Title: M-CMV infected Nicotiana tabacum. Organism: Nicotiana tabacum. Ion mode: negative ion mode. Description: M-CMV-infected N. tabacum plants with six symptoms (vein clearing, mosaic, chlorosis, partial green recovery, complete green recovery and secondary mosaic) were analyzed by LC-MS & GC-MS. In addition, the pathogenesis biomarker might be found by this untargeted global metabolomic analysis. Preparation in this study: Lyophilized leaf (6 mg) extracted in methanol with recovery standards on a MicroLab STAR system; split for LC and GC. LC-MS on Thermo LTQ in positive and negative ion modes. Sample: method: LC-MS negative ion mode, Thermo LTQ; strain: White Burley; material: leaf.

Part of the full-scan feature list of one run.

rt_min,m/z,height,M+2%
1.07,338.2,1.2e3,-
1.07,479.3,1.0e3,-
1.07,326.4,9.9e2,-
1.07,270.8,9.1e2,-
1.07,495.2,8.8e2,-
1.07,285.1,8.7e2,-
1.07,669.2,7.6e2,-
1.07,416.6,7.5e2,-
1.07,567.2,7.4e2,-
1.07,459.2,7.2e2,-
1.08,235.0,2.4e3,-
1.08,239.1,7.1e2,-
1.08,671.3,6.5e2,-
1.09,148.1,5.3e3,-
1.09,245.1,1.8e3,-
1.09,405.1,1.7e3,-
1.09,202.0,1.1e3,-
1.09,311.4,1.0e3,-
1.09,206.0,7.8e2,-
1.09,222.0,2.4e3,-
1.11,279.0,3.9e3,-
1.11,297.1,2.2e3,-
1.11,373.1,1.6e3,-
1.14,503.3,1.0e3,18
1.14,259.1,6.3e2,-
1.16,330.1,4.8e3,7
1.16,297.1,2.2e3,-
1.17,405.2,4.4e3,7
1.17,267.0,2.5e3,-
1.17,216.2,1.1e3,-
1.17,404.2,1.0e3,-
1.17,156.1,9.9e2,-
1.17,359.1,7.0e2,-
1.18,203.0,5.2e3,-
1.18,279.2,3.2e3,-
1.18,295.0,2.0e3,-
1.18,280.3,1.9e3,-
1.18,302.1,1.5e3,-
1.18,188.1,1.4e3,-
1.18,465.8,1.1e3,-
